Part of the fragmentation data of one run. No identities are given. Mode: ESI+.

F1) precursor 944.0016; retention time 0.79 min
# VERY STRONG, 70-100%
943.9879
# MEDIUM, 10-30%
83.0117,301.0013
# WEAK, 0-10%
506.1691,692.8295,760.8622,773.5647,790.0091

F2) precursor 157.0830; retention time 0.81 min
# VERY STRONG, 70-100%
157.0837
# MEDIUM, 10-30%
97.0625

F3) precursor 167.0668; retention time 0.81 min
# VERY STRONG, 70-100%
167.0705
# MEDIUM, 10-30%
84.9517,113.9634,125.0594
# WEAK, 0-10%
138.9992

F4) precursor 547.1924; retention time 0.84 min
# VERY STRONG, 70-100%
337.1024
# MEDIUM, 10-30%
233.0757,338.1039
# WEAK, 0-10%
149.0595,157.0839,300.0370,338.0621,339.1180,398.9975,401.0300

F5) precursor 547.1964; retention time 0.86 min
# VERY STRONG, 70-100%
337.1023
# MEDIUM, 10-30%
233.0830,338.1123
# WEAK, 0-10%
252.1273,301.0625,311.9164,337.0045,338.0699,365.1216,455.2973

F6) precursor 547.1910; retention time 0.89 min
# VERY STRONG, 70-100%
337.1054
# MEDIUM, 10-30%
233.0778,338.1099
# WEAK, 0-10%
234.0622,234.0933,336.8549,336.9851,339.1238,365.1060,526.9614

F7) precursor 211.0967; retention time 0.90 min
# VERY STRONG, 70-100%
149.0565
# STRONG, 30-70%
105.0348
# MEDIUM, 10-30%
149.0246,153.0928,190.0023,195.0895,195.1258,205.0363

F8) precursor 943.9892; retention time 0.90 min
# VERY STRONG, 70-100%
357.9746,488.9359,609.0673,788.0594
# STRONG, 30-70%
621.0118,779.3802,848.0174,870.8420,940.5844,942.2069

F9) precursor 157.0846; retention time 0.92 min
# VERY STRONG, 70-100%
157.0838
# WEAK, 0-10%
97.0033,97.9947

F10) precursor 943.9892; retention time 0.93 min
# VERY STRONG, 70-100%
943.9876
# WEAK, 0-10%
233.0654,246.9186,251.1189,337.0963,389.0333,434.6906,545.0693,626.3024,663.3613

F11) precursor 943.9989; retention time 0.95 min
# VERY STRONG, 70-100%
944.0017
# WEAK, 0-10%
458.9168,493.2248,565.9314,727.9786,733.2927,941.0232

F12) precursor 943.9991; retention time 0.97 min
# VERY STRONG, 70-100%
943.9911
# WEAK, 0-10%
280.0042,440.9919,486.7196,545.9500,564.1714,663.3215,677.9822,771.1035,902.9724

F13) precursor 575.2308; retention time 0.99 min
# VERY STRONG, 70-100%
337.1013,365.1378
# STRONG, 30-70%
261.1086
# MEDIUM, 10-30%
261.0794,338.1014,366.1455
# WEAK, 0-10%
233.0920,262.1058,386.1353,399.9259

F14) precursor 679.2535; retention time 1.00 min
# VERY STRONG, 70-100%
365.1371
# STRONG, 30-70%
337.0972
# MEDIUM, 10-30%
366.1438
# WEAK, 0-10%
317.1770,337.0471,338.0251,338.1040,366.0938,415.1113,421.0609

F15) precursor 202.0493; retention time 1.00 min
# VERY STRONG, 70-100%
202.0496
# STRONG, 30-70%
156.1041
# MEDIUM, 10-30%
154.0318,169.0872,178.9812,183.1386
# WEAK, 0-10%
200.0623

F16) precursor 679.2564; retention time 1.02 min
# VERY STRONG, 70-100%
365.1376
# STRONG, 30-70%
337.1057
# MEDIUM, 10-30%
338.0980,366.1411
# WEAK, 0-10%
337.0532,364.8691,364.9475,365.0594,393.1651,471.1224

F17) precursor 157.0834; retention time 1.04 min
# VERY STRONG, 70-100%
157.0844
# WEAK, 0-10%
93.0687,111.0825,139.0762

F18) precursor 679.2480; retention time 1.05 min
# VERY STRONG, 70-100%
365.1343
# STRONG, 30-70%
366.1356
# MEDIUM, 10-30%
337.1093
# WEAK, 0-10%
165.0884,338.0978,365.0519,366.0598,450.9977,497.3104,635.3187

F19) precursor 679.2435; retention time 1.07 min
# VERY STRONG, 70-100%
365.1304
# STRONG, 30-70%
337.1010
# MEDIUM, 10-30%
338.1141,366.1299
# WEAK, 0-10%
234.0842,299.9814,336.1277,339.0975,339.1281,506.0160

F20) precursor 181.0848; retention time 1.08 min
# VERY STRONG, 70-100%
181.0821
# STRONG, 30-70%
123.0420,141.9609,155.0667,159.9700,173.0397
# MEDIUM, 10-30%
97.9904,112.9543,137.1040
# WEAK, 0-10%
166.8130

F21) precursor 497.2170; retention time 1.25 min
# VERY STRONG, 70-100%
337.1063
# MEDIUM, 10-30%
337.0598,338.1152
# WEAK, 0-10%
225.0609,261.1199,299.0901,336.9283,339.1009,365.1336,495.2529

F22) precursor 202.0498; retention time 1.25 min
# VERY STRONG, 70-100%
202.0519
# MEDIUM, 10-30%
202.1177

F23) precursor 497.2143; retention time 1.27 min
# VERY STRONG, 70-100%
337.1034
# MEDIUM, 10-30%
261.1050,337.0614,338.0597,338.0834
# WEAK, 0-10%
192.0710,285.0529,338.1208,339.0976,365.1413

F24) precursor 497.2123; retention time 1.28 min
# VERY STRONG, 70-100%
337.1050
# MEDIUM, 10-30%
337.0312,338.0993
# WEAK, 0-10%
261.0943,285.0778,335.1825,336.9016,338.0226,362.1397,365.1414

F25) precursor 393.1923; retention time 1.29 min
# VERY STRONG, 70-100%
233.0817
# STRONG, 30-70%
234.0895
# MEDIUM, 10-30%
181.0308,183.0957,186.9617,233.0287
# WEAK, 0-10%
234.0250,331.0777,347.1867,376.1052

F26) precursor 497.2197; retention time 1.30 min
# VERY STRONG, 70-100%
337.1046
# MEDIUM, 10-30%
261.1128,338.1094
# WEAK, 0-10%
171.0459,183.0869,267.0591,285.0675,326.2076,337.0289,339.1190

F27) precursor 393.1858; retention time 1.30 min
# VERY STRONG, 70-100%
233.0786
# MEDIUM, 10-30%
234.0833,235.0851
# WEAK, 0-10%
183.1087,184.0974,209.1229,232.9820,235.0028,235.0594,338.7045

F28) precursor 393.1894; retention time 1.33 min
# VERY STRONG, 70-100%
233.0786
# MEDIUM, 10-30%
183.1001,234.0698,347.2014
# WEAK, 0-10%
167.0258,179.0709,207.1314,304.1523,330.1693,341.2592

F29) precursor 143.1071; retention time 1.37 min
# VERY STRONG, 70-100%
143.1047
# STRONG, 30-70%
125.0966
# MEDIUM, 10-30%
97.1001,107.0859
# WEAK, 0-10%
105.0644,121.9695,125.0651,126.1016,131.9621

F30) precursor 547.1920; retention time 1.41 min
# VERY STRONG, 70-100%
337.1048
# MEDIUM, 10-30%
233.0812,338.1120
# WEAK, 0-10%
234.0707,327.1054,337.0403,357.2431,363.0154,386.9778,407.0763

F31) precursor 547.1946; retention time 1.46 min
# VERY STRONG, 70-100%
337.1017
# MEDIUM, 10-30%
233.0776,338.1081
# WEAK, 0-10%
133.9687,183.1008,205.8129,233.0494,234.0778,355.2245,545.0114

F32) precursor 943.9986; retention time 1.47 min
# VERY STRONG, 70-100%
943.9911
# MEDIUM, 10-30%
702.8785
# WEAK, 0-10%
184.1071,406.9701,466.8653,510.3797,650.9843,801.9675,810.8890,903.3660

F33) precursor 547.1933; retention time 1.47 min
# VERY STRONG, 70-100%
337.1027
# MEDIUM, 10-30%
233.0810,337.0338,338.1102
# WEAK, 0-10%
281.0287,338.0683,339.0769,339.1032,403.9700,475.0226

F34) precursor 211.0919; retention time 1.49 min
# VERY STRONG, 70-100%
149.0578
# STRONG, 30-70%
105.0333,211.0913
# MEDIUM, 10-30%
150.0504
# WEAK, 0-10%
149.0319,194.0758,200.9981

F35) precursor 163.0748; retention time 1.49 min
# VERY STRONG, 70-100%
163.0723
# MEDIUM, 10-30%
105.0326,138.9987,139.9810
# WEAK, 0-10%
105.0022

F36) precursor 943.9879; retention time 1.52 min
# VERY STRONG, 70-100%
183.1082,459.1169,563.0435
# STRONG, 30-70%
285.0531,337.0830,579.2716,595.0151,663.2319,789.9550,901.9284

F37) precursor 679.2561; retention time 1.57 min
# VERY STRONG, 70-100%
365.1350
# STRONG, 30-70%
337.1060
# MEDIUM, 10-30%
338.1110,365.0702,366.1384
# WEAK, 0-10%
259.7311,309.0175,337.0259,365.0450,365.2497

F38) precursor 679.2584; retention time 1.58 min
# VERY STRONG, 70-100%
365.1389
# STRONG, 30-70%
337.1064
# MEDIUM, 10-30%
338.1050,365.0851,366.1373
# WEAK, 0-10%
337.0517,365.0489,367.1324,522.2872,633.0880

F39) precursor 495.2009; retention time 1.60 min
# VERY STRONG, 70-100%
337.1044
# MEDIUM, 10-30%
337.0459,338.1131
# WEAK, 0-10%
168.0437,215.0202,337.1792,338.0843,339.1125,475.0067,476.9738

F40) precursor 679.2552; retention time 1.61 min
# VERY STRONG, 70-100%
337.1043,365.1348
# STRONG, 30-70%
366.1393
# WEAK, 0-10%
336.9275,337.0316,338.0867,338.1115,367.1536,376.9636,611.2692

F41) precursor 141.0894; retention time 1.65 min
# VERY STRONG, 70-100%
141.0870
# STRONG, 30-70%
97.0649
# MEDIUM, 10-30%
97.0316,97.0498,113.0983,113.9661,125.0995
# WEAK, 0-10%
125.0733

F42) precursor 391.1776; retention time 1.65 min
# VERY STRONG, 70-100%
233.0777
# MEDIUM, 10-30%
181.0830,213.0386,233.9718,234.0812,235.0441,260.0915,330.0830
# WEAK, 0-10%
183.1046,235.0913

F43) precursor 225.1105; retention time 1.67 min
# VERY STRONG, 70-100%
225.1088
# MEDIUM, 10-30%
143.1083,169.1261,179.1527,188.8896,189.1372,207.0517
# WEAK, 0-10%
164.0454,178.0961

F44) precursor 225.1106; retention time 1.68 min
# VERY STRONG, 70-100%
225.1089
# MEDIUM, 10-30%
93.0659,119.0732,167.1447,207.0345,217.0805
# WEAK, 0-10%
105.0294,149.0634,203.0636,208.0447

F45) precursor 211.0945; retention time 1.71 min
# VERY STRONG, 70-100%
149.0578
# STRONG, 30-70%
211.0910
# MEDIUM, 10-30%
105.0205,116.0009,122.9973,123.0466
# WEAK, 0-10%
105.0799,106.0218,150.9256,160.9792

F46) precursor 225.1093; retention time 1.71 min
# VERY STRONG, 70-100%
225.1109
# MEDIUM, 10-30%
151.0761,173.0904,191.1556
# WEAK, 0-10%
111.0760

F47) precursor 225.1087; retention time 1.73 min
# VERY STRONG, 70-100%
225.1063
# MEDIUM, 10-30%
105.0706,149.0870,204.0557,207.0905,207.1404,217.0737
# WEAK, 0-10%
109.1004,142.9927,209.1275

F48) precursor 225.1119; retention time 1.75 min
# VERY STRONG, 70-100%
105.0401,111.0766,207.0629
# STRONG, 30-70%
119.0503,153.0956
# MEDIUM, 10-30%
164.7955

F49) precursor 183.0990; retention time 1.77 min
# VERY STRONG, 70-100%
183.0987
# MEDIUM, 10-30%
141.9627,159.9613,165.0932
# WEAK, 0-10%
93.0648,123.0772,125.0640,142.9653,177.9794,181.0432

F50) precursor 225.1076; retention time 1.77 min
# VERY STRONG, 70-100%
95.0497,118.9925,206.0726
# STRONG, 30-70%
176.9765,207.1063

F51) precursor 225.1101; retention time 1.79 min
# VERY STRONG, 70-100%
225.1085
# MEDIUM, 10-30%
163.0466,189.0918,197.1497,209.1933
# WEAK, 0-10%
105.0344,127.0311

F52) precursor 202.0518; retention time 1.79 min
# VERY STRONG, 70-100%
202.0505
# MEDIUM, 10-30%
142.9976,166.0216,178.9801

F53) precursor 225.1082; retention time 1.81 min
# VERY STRONG, 70-100%
225.1093
# MEDIUM, 10-30%
105.0389,169.0473
# WEAK, 0-10%
167.1143,177.0614,207.1035,208.1781,209.1242,209.1620,211.0676

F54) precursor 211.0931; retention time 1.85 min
# VERY STRONG, 70-100%
149.0591
# STRONG, 30-70%
105.0369
# MEDIUM, 10-30%
121.1067,125.9876,193.0870,203.0580
# WEAK, 0-10%
164.0906,186.9671,193.1202,207.0098

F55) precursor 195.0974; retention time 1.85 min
# VERY STRONG, 70-100%
195.0995
# MEDIUM, 10-30%
177.0740

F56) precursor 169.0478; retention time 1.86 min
# VERY STRONG, 70-100%
95.0883,111.0447,113.9594,141.0496,153.1057
# STRONG, 30-70%
109.0993,115.0064,122.9675

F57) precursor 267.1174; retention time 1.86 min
# VERY STRONG, 70-100%
267.1187
# STRONG, 30-70%
197.1149,205.0833,205.2003,251.0489,254.0485,257.0210,265.1360,265.2513
# MEDIUM, 10-30%
265.1641

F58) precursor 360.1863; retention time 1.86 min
# VERY STRONG, 70-100%
163.0766
# MEDIUM, 10-30%
181.0820,183.0830,225.1128,343.2171
# WEAK, 0-10%
106.0378,142.1005,223.0921,251.1986,340.2201

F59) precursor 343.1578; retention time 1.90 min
# VERY STRONG, 70-100%
163.0779
# MEDIUM, 10-30%
105.0342,163.0329
# WEAK, 0-10%
139.0402,164.0784,211.1497,261.1150,317.1356,326.1499,341.3015

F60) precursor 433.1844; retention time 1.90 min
# VERY STRONG, 70-100%
233.0761
# MEDIUM, 10-30%
233.0294,365.1291
# WEAK, 0-10%
105.0707,234.0748,261.0763,288.0803,337.2186,365.0840,369.0216

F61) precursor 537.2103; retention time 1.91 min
# VERY STRONG, 70-100%
337.1063
# MEDIUM, 10-30%
225.1088,338.1039
# WEAK, 0-10%
100.0829,223.0956,224.1034,261.1083,336.9958,339.1077,365.1443

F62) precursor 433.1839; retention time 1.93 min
# VERY STRONG, 70-100%
233.0793
# MEDIUM, 10-30%
163.0714,223.0917,225.1053,233.0257
# WEAK, 0-10%
226.0723,232.8813,234.0359,234.0799,408.0401

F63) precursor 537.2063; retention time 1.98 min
# VERY STRONG, 70-100%
337.1038
# MEDIUM, 10-30%
225.1123,337.0347,338.1042
# WEAK, 0-10%
170.0655,291.1282,320.1151,325.2056,336.9946,365.1295

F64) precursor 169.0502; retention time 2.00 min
# VERY STRONG, 70-100%
169.0519
# MEDIUM, 10-30%
141.0575
# WEAK, 0-10%
106.0371,109.0316,126.0885,151.0749,154.0237,162.9981

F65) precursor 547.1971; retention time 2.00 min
# VERY STRONG, 70-100%
337.1058
# MEDIUM, 10-30%
233.0722,337.0533,338.1119
# WEAK, 0-10%
233.0355,234.0954,248.9861,339.0011,339.1079,545.1929

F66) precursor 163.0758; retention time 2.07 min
# VERY STRONG, 70-100%
163.0775
# MEDIUM, 10-30%
105.0365

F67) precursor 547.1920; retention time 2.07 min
# VERY STRONG, 70-100%
337.1042
# MEDIUM, 10-30%
233.0794,338.1042
# WEAK, 0-10%
231.0014,233.0377,245.0319,272.1577,285.1442,339.1206,526.9490

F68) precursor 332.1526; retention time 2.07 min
# VERY STRONG, 70-100%
149.0608
# MEDIUM, 10-30%
150.1014,213.0873,241.1040,279.0716,315.1228
# WEAK, 0-10%
149.0155,150.0340,191.0661,311.2003

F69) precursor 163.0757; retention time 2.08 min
# VERY STRONG, 70-100%
163.0724
# STRONG, 30-70%
105.0323
# WEAK, 0-10%
160.5341

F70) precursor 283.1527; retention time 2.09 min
# VERY STRONG, 70-100%
283.1501
# MEDIUM, 10-30%
109.0974,121.1045,133.0802,147.1192,169.1366,195.1217,264.0663,265.1362,279.0193

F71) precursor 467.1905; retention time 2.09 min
# VERY STRONG, 70-100%
467.1868
# MEDIUM, 10-30%
283.1552
# WEAK, 0-10%
181.0465,235.0800,239.0432,267.1216,267.1625,340.1942,351.0721,424.2833

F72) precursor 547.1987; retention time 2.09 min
# VERY STRONG, 70-100%
337.1064
# MEDIUM, 10-30%
233.0782,338.0989
# WEAK, 0-10%
167.0687,233.1228,242.0957,262.1039,337.0417,339.1076,542.0163

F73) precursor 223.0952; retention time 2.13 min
# VERY STRONG, 70-100%
223.0931
# WEAK, 0-10%
180.9716,205.1109,206.0980,215.0015

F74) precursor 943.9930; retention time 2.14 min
# VERY STRONG, 70-100%
943.9912
# MEDIUM, 10-30%
197.1156,205.0148,221.0841,267.0581,394.0915,411.1382,423.1629,478.0024,545.5771

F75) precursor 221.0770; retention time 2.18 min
# VERY STRONG, 70-100%
202.0615

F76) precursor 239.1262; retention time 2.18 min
# VERY STRONG, 70-100%
163.0759
# STRONG, 30-70%
105.0354,239.1225
# MEDIUM, 10-30%
86.0506,117.0916,165.0200,169.1340,191.0348,223.0922
# WEAK, 0-10%
221.0601

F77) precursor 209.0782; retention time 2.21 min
# VERY STRONG, 70-100%
209.0771
# MEDIUM, 10-30%
149.0633
# WEAK, 0-10%
94.0616,105.0087,105.0289,164.9451,166.0446,181.8228,184.9553,194.0460

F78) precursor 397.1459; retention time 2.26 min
# VERY STRONG, 70-100%
397.1473
# MEDIUM, 10-30%
209.0750,235.0973
# WEAK, 0-10%
124.9766,160.9900,195.0676,239.1163,253.0790,326.0665,395.1119

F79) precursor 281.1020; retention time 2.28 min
# VERY STRONG, 70-100%
185.0738,247.2419,263.0927,265.2421
# STRONG, 30-70%
112.9925,235.1027,251.0981,259.0306,265.1357,279.1077

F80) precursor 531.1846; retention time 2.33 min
# VERY STRONG, 70-100%
531.1766
# MEDIUM, 10-30%
233.0713,241.1469,251.1248,337.1105,351.1361,529.1805
# WEAK, 0-10%
181.1117,315.1057,373.1841

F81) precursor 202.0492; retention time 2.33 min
# VERY STRONG, 70-100%
202.0479
# MEDIUM, 10-30%
93.0604,95.0907,183.1187,192.0213
# WEAK, 0-10%
96.0657,174.9811,183.0786

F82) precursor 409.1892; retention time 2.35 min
# VERY STRONG, 70-100%
409.1913
# MEDIUM, 10-30%
391.1854
# WEAK, 0-10%
184.0781,209.1133,309.0619,339.2039,407.0351,407.0823,407.1920,407.2361

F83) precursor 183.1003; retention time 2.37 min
# VERY STRONG, 70-100%
159.9693
# STRONG, 30-70%
83.0826,95.0880,115.0651,117.0606,131.9744,138.9954,165.0973,176.9581,177.9756

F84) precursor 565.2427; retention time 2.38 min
# VERY STRONG, 70-100%
251.1283
# STRONG, 30-70%
337.1006
# MEDIUM, 10-30%
252.1296,365.1318
# WEAK, 0-10%
149.0618,199.0825,250.1217,325.2012,338.1181,351.0665

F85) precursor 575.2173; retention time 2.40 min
# VERY STRONG, 70-100%
337.0999,365.1321
# STRONG, 30-70%
261.1117,338.1115
# MEDIUM, 10-30%
271.0827,365.0925,366.1223
# WEAK, 0-10%
195.9614,295.0828,357.2406

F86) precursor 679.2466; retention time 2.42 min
# VERY STRONG, 70-100%
365.1348
# STRONG, 30-70%
337.1034
# MEDIUM, 10-30%
338.1027,366.1393
# WEAK, 0-10%
262.0419,337.1624,339.1057,358.0598,359.1327,491.2047

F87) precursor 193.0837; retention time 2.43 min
# VERY STRONG, 70-100%
193.0829
# WEAK, 0-10%
151.1012,177.0762,179.0733,181.7897,182.0772,186.9629,191.0213

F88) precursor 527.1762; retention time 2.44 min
# VERY STRONG, 70-100%
527.1769
# STRONG, 30-70%
337.1093,338.0894,339.1072
# MEDIUM, 10-30%
235.0916,283.1591,284.0420,337.0632,338.0595,441.0987

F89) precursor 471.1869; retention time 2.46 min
# VERY STRONG, 70-100%
234.0794,261.1134
# STRONG, 30-70%
233.0761,243.0859,283.1405,301.0688,441.1149
# MEDIUM, 10-30%
113.0894,259.0626,334.0343

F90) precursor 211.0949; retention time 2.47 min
# VERY STRONG, 70-100%
149.0618,211.0924
# STRONG, 30-70%
105.0334
# MEDIUM, 10-30%
164.1036,199.0534
# WEAK, 0-10%
109.0634,153.0873,165.1142,179.0788,194.1579

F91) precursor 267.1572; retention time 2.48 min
# VERY STRONG, 70-100%
267.1544
# MEDIUM, 10-30%
249.1129
# WEAK, 0-10%
150.0641,161.1211,199.0730,220.0924,237.0988,247.1316,249.1573,251.1290

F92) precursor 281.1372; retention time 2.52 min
# VERY STRONG, 70-100%
281.1383
# MEDIUM, 10-30%
265.1397,265.2551
# WEAK, 0-10%
123.0790,149.0119,173.0972,185.1208,195.1723,247.2558,263.1084

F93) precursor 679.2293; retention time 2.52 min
# VERY STRONG, 70-100%
365.1354
# STRONG, 30-70%
337.1048,366.1380
# WEAK, 0-10%
145.0473,338.1049,365.0143,365.0539,366.0801,467.1957,469.0776

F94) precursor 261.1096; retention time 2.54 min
# VERY STRONG, 70-100%
261.1084
# MEDIUM, 10-30%
227.1331
# WEAK, 0-10%
97.1072,133.1077,181.1004,181.1236,184.1207,207.1305,227.1084,243.1275

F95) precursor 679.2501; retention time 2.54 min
# VERY STRONG, 70-100%
365.1346
# STRONG, 30-70%
337.1051
# MEDIUM, 10-30%
338.1059,366.1434
# WEAK, 0-10%
170.1060,215.0718,367.1305,376.1827,461.1022,483.2365

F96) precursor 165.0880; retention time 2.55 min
# VERY STRONG, 70-100%
165.0887
# WEAK, 0-10%
84.9587,102.9644,105.0293,106.0247,107.0319

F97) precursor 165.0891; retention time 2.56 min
# VERY STRONG, 70-100%
165.0888
# MEDIUM, 10-30%
96.0899,105.0385,118.0695,124.0848,151.9670,162.0055
# WEAK, 0-10%
105.0189

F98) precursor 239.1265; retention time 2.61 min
# VERY STRONG, 70-100%
239.1247
# STRONG, 30-70%
163.0766
# MEDIUM, 10-30%
105.0364,117.0814
# WEAK, 0-10%
85.0670,99.0491,163.0390,164.1023,169.0881,179.0879

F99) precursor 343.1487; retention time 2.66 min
# VERY STRONG, 70-100%
163.0749
# MEDIUM, 10-30%
105.0339,181.0487,341.1915
# WEAK, 0-10%
161.1006,164.0718,254.0937,257.1097,325.0861,341.1054

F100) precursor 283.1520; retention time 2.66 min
# VERY STRONG, 70-100%
283.1493
# MEDIUM, 10-30%
265.1403,265.2508,281.1379
# WEAK, 0-10%
125.0605,154.0889,195.1231,204.0788,259.1006,261.0543

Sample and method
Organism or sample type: Homo sapiens
Acquired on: maXis
Preparation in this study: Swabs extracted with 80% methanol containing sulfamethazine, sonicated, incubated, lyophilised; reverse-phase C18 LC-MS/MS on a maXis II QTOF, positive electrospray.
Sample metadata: extract: 80% methanol; clinical group: deceased; material: skin swab; method: reverse phase C18, positive ESI, maXis II; treatment: decomposition of donor body outdoors
Data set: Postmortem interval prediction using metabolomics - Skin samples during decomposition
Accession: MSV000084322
